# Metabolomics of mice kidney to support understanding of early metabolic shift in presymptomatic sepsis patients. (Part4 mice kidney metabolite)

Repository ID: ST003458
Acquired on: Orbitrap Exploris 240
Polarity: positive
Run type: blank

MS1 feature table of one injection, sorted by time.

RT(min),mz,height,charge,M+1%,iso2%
8.92,281.173,3.7e5,-,-,-
8.92,378.249,2.8e5,-,-,-
8.92,143.070,2.6e5,-,-,-
8.92,186.121,2.4e5,-,-,-
8.92,111.044,1.7e5,-,-,-
8.92,117.091,1.0e5,-,-,-
8.92,115.075,9.7e4,-,-,-
8.92,179.107,8.7e4,-,-,-
8.93,167.055,4.8e5,-,-,-
8.93,371.101,4.5e5,-,-,-
8.93,294.920,3.7e5,-,-,-
8.93,298.082,3.1e5,-,-,-
8.93,299.062,2.5e5,-,-,-
8.93,299.079,2.1e5,-,-,-
8.93,267.925,2.0e5,-,-,-
8.93,149.045,1.9e5,-,-,-
8.93,503.822,1.9e5,-,-,-
8.93,149.961,1.8e5,-,-,-
8.93,411.094,1.5e5,-,-,-
8.93,213.185,1.4e5,-,-,-
8.93,163.060,1.3e5,-,-,-
8.93,84.081,1.2e5,-,-,-
8.93,565.567,1.0e5,-,-,-
8.93,224.063,9.7e4,-,-,-
8.93,327.159,7.9e4,-,-,-
8.93,189.978,7.8e4,-,-,-
8.93,187.133,7.7e4,-,-,-
8.93,290.926,7.6e4,-,-,-
8.95,330.210,1.6e5,-,-,-
8.95,102.091,1.4e5,-,-,-
8.95,102.128,1.3e5,-,-,-
8.95,196.170,1.2e5,-,-,-
8.95,267.268,9.1e4,-,-,-
8.95,89.071,7.7e4,-,-,-
8.96,685.436,1.6e5,-,-,-
8.96,217.068,1.3e5,-,-,-
8.96,88.112,1.2e5,-,-,-
8.96,535.335,1.1e5,-,-,-
8.96,521.328,1.1e5,-,-,-
8.96,364.834,1.0e5,-,-,-
8.96,357.147,9.7e4,-,-,-
8.96,335.165,9.4e4,-,-,-
8.96,251.164,7.9e4,-,-,-
8.96,325.200,7.0e4,-,-,-
8.96,287.149,6.7e4,-,-,-
8.97,181.049,4.7e5,-,-,-
8.97,317.115,4.1e5,-,-,-
8.97,359.291,2.8e5,-,-,-
8.97,223.169,1.0e5,-,-,-
8.97,291.195,8.9e4,-,-,-
8.97,121.101,8.6e4,-,-,-
8.97,127.075,7.9e4,-,-,-
8.97,221.154,7.9e4,-,-,-
8.98,233.211,4.4e5,-,-,-
8.98,207.174,1.8e5,-,-,-
8.98,298.877,1.4e5,-,-,-
8.98,548.452,9.7e4,-,-,-
8.98,158.154,8.9e4,-,-,-
8.98,230.183,7.4e4,-,-,-
8.98,125.032,7.2e4,-,-,-
8.98,89.085,6.7e4,-,-,-
8.99,332.331,3.2e5,-,-,-
8.99,336.931,2.1e5,-,-,-
8.99,361.327,1.4e5,-,-,-
8.99,250.178,1.4e5,-,-,-
8.99,226.141,1.2e5,-,-,-
8.99,175.090,1.1e5,-,-,-
8.99,165.091,9.5e4,-,-,-
8.99,557.348,8.9e4,-,-,-
9.00,277.237,3.5e5,-,-,-
9.00,217.143,2.6e5,-,-,-
9.00,309.204,1.8e5,-,-,-
9.00,683.294,1.6e5,-,-,-
9.00,139.112,9.4e4,-,-,-
9.01,359.243,3.2e5,-,-,-
9.01,258.279,1.1e5,-,-,-
9.01,263.889,1.1e5,-,-,-
9.01,415.210,9.7e4,-,-,-
9.01,98.096,9.5e4,-,-,-
9.01,236.072,8.8e4,-,-,-
9.02,186.149,1.2e5,-,-,-
9.02,172.152,1.1e5,-,-,-
9.02,125.096,9.1e4,-,-,-
9.02,267.195,8.6e4,-,-,-
9.02,221.117,8.4e4,-,-,-
9.02,183.138,8.3e4,-,-,-
9.03,293.209,2.1e5,-,-,-
9.03,167.107,1.7e5,-,-,-
9.03,253.216,1.7e5,-,-,-
9.03,228.232,1.1e5,-,-,-
9.03,689.493,1.1e5,-,-,-
9.03,282.279,8.8e4,-,-,-
9.04,226.952,1.9e5,-,-,-
9.05,355.215,4.1e5,-,-,-
9.05,415.248,2.8e5,-,-,-
9.05,399.179,2.2e5,-,-,-
9.05,183.174,1.9e5,-,-,-
9.05,425.363,1.5e5,-,-,-
9.05,253.143,1.3e5,-,-,-
9.05,378.814,1.0e5,-,-,-
9.07,316.321,2.5e5,-,-,-
9.07,331.002,1.6e5,-,-,-
9.07,130.963,1.4e5,-,-,-
9.07,209.190,1.2e5,-,-,-
9.07,112.039,1.1e5,-,-,-
9.07,520.333,1.0e5,-,-,-
9.08,392.281,5.9e5,-,-,-
9.08,357.245,3.9e5,-,-,-
9.08,375.255,3.4e5,-,-,-
9.08,396.240,1.7e5,-,-,-
9.08,332.161,1.6e5,-,-,-
9.08,123.092,1.3e5,-,-,-
9.08,332.860,1.1e5,-,-,-
9.08,195.138,1.0e5,-,-,-
9.08,241.216,9.9e4,-,-,-
9.09,406.297,3.1e5,-,-,-
9.09,727.477,2.5e5,-,-,-
9.09,659.482,2.2e5,2,82,-
9.09,131.070,1.6e5,-,-,-
9.09,115.039,1.5e5,-,-,-
9.09,460.780,1.5e5,-,-,-
9.09,217.106,1.5e5,-,-,-
9.10,432.280,1.3e5,-,-,-
9.11,169.086,1.4e5,-,-,-
9.12,297.083,3.0e5,-,-,-
9.12,592.129,2.3e5,-,-,-
9.13,163.112,2.3e5,-,-,-
9.13,273.221,1.2e5,-,-,-
9.13,84.081,1.0e5,-,-,-
9.14,421.323,5.8e5,-,-,-
9.14,485.812,3.5e5,-,-,-
9.14,345.309,1.9e5,-,-,-
9.14,227.164,1.2e5,-,-,-
9.15,945.642,2.5e5,-,-,-
9.15,83.060,1.3e5,-,-,-
9.16,467.205,2.8e5,-,-,-
9.16,683.294,1.6e5,-,-,-
9.16,280.105,1.4e5,-,-,-
9.16,278.888,1.3e5,-,-,-
9.17,675.748,4.7e5,-,-,-
9.17,747.668,3.7e5,-,-,-
9.17,713.033,1.9e5,-,-,-
9.17,572.437,1.7e5,-,-,-
9.17,223.118,1.7e5,-,-,-
9.17,313.274,1.5e5,-,-,-
9.17,341.267,1.5e5,-,-,-
9.17,174.128,1.3e5,-,-,-
9.19,749.506,3.9e5,-,-,-
9.19,422.311,1.9e5,-,-,-
9.20,787.703,4.2e5,-,-,-
9.20,255.232,4.0e5,-,-,-
9.20,710.283,3.9e5,-,-,-
9.20,326.378,3.9e5,-,-,-
9.20,484.385,2.6e5,-,-,-
9.20,710.635,2.1e5,-,-,-
9.20,194.115,2.1e5,-,-,-
9.20,213.185,1.5e5,-,-,-
9.20,250.178,1.2e5,-,-,-
9.21,308.280,5.9e5,-,-,-
9.21,335.279,5.8e5,-,-,-
9.21,835.567,4.6e5,-,-,-
9.21,747.613,4.3e5,-,-,-
9.21,396.332,4.0e5,-,-,-
9.21,792.592,3.9e5,-,-,-
9.21,698.264,3.2e5,-,-,-
9.21,747.508,2.9e5,-,-,-
9.21,945.178,2.7e5,-,-,-
9.21,675.795,2.4e5,-,-,-
9.21,528.411,2.3e5,-,-,-
9.21,887.917,2.3e5,-,-,-
9.21,830.215,2.3e5,-,-,-
9.21,387.274,1.7e5,-,-,-
9.21,685.435,1.7e5,-,-,-
9.21,837.210,1.2e5,-,-,-
9.22,712.081,4.9e5,1,55,-
9.22,788.981,3.8e5,3,130,-
9.22,835.746,3.6e5,-,-,-
9.22,710.534,3.4e5,-,-,-
9.22,440.358,3.3e5,-,-,-
9.22,245.100,2.0e5,-,-,-
9.23,747.720,5.3e5,-,-,-
9.23,945.575,4.9e5,-,-,-
9.23,833.979,3.5e5,-,-,-
9.24,712.032,5.7e5,-,-,-
9.24,675.463,5.6e5,-,-,-
9.24,789.370,4.9e5,-,-,-
9.24,834.568,4.9e5,-,-,-
9.24,834.628,4.7e5,-,-,-
9.24,835.627,4.6e5,-,-,-
9.24,747.773,4.4e5,-,-,-
9.24,886.605,4.4e5,-,-,-
9.24,887.727,3.8e5,-,-,-
9.24,415.210,3.1e5,-,-,-
9.24,747.930,3.1e5,-,-,-
9.24,748.983,2.7e5,-,-,-
9.24,749.242,2.5e5,-,-,-
9.24,676.748,1.8e5,-,-,-
9.25,838.622,5.0e5,-,-,-
9.25,790.865,4.5e5,-,-,-
9.25,749.400,4.3e5,-,-,-
